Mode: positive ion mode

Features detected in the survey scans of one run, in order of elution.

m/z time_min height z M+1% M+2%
545.197 14.88 2.0e1 - - -
688.139 14.88 1.7e1 - - -
639.122 14.89 3.1e1 - - -
101.072 14.89 2.6e1 - - -
352.184 14.89 2.5e1 - - -
580.571 14.89 1.9e1 - - -
715.191 14.89 1.7e1 - - -
608.607 14.90 2.6e1 - - -
480.454 14.90 2.4e1 - - -
156.990 14.91 2.0e1 - - -
413.285 14.91 1.8e1 - - -
606.598 14.92 2.8e1 - - -
453.779 14.92 2.3e1 - - -
144.985 14.93 3.2e1 - - -
142.990 14.93 3.2e1 - - -
594.603 14.93 2.6e1 - - -
684.146 14.93 1.7e1 - - -
638.662 14.93 1.6e1 - - -
186.983 14.93 4.4e1 - - -
548.525 14.93 2.5e1 - - -
636.637 14.93 2.1e1 1 64 -
110.017 14.93 1.7e1 - - -
991.535 14.94 2.9e1 - - -
562.531 14.94 2.4e1 - - -
509.259 14.94 2.4e1 - - -
546.499 14.94 2.3e1 - - -
574.535 14.94 1.7e1 - - -
543.201 14.95 6.9e1 - - -
165.989 14.95 3.6e1 - - -
767.457 14.95 3.2e1 - - -
620.613 14.95 2.7e1 - - -
604.585 14.95 2.3e1 - - -
448.256 14.96 4.8e1 - - -
520.486 14.96 3.1e1 - - -
138.977 14.96 2.4e1 - - -
494.467 14.96 2.3e1 - - -
969.565 14.96 2.3e1 - - -
685.135 14.96 2.2e1 - - -
605.581 14.96 1.8e1 - - -
140.959 14.96 1.7e1 - - -
497.488 14.96 1.7e1 - - -
485.286 14.97 5.7e1 - - -
245.884 14.97 3.6e1 - - -
304.977 14.97 3.4e1 - - -
538.205 14.97 3.1e1 - - -
524.519 14.97 2.7e1 - - -
492.460 14.98 2.1e1 - - -
241.888 14.98 2.1e1 - - -
113.963 14.98 2.0e1 - - -
530.254 14.98 1.7e1 - - -
466.263 14.98 3.2e1 - - -
550.535 14.98 2.7e1 - - -
117.959 14.98 2.1e1 - - -
630.606 14.98 1.8e1 - - -
992.545 14.98 1.8e1 - - -
457.240 14.98 1.7e1 - - -
542.208 14.99 5.9e1 - - -
223.991 14.99 3.5e1 - - -
554.559 14.99 2.5e1 - - -
642.468 15.00 1.9e1 - - -
624.643 15.00 1.8e1 - - -
646.635 15.00 1.7e1 - - -
355.339 15.01 3.6e1 - - -
647.448 15.01 2.4e1 - - -
482.464 15.01 2.2e1 - - -
560.519 15.01 1.9e1 - - -
684.156 15.01 1.9e1 - - -
582.597 15.01 1.8e1 - - -
302.978 15.02 6.8e1 - - -
144.981 15.02 4.0e1 - - -
263.238 15.02 3.8e1 - - -
534.493 15.02 2.6e1 - - -
622.632 15.02 2.3e1 - - -
648.644 15.02 2.3e1 - - -
632.601 15.02 2.2e1 - - -
715.184 15.02 1.8e1 - - -
580.212 15.03 3.1e1 - - -
335.168 15.03 2.9e1 - - -
548.514 15.03 2.8e1 - - -
566.570 15.03 2.8e1 - - -
540.203 15.03 2.8e1 - - -
593.587 15.03 1.9e1 - - -
281.251 15.03 1.7e1 - - -
336.326 15.04 6.7e1 - - -
991.550 15.04 3.3e1 - - -
594.590 15.04 3.1e1 - - -
554.568 15.04 2.8e1 - - -
271.098 15.04 2.7e1 - - -
547.210 15.04 1.6e1 - - -
467.273 15.04 6.6e1 - - -
447.257 15.04 6.2e1 - - -
449.268 15.04 5.7e1 - - -
634.630 15.04 2.7e1 - - -
114.014 15.04 2.7e1 - - -
646.628 15.04 2.1e1 - - -
100.956 15.04 2.0e1 - - -
1025.498 15.04 1.9e1 - - -
641.133 15.05 3.4e1 - - -
632.616 15.05 2.9e1 - - -
510.505 15.05 2.5e1 - - -
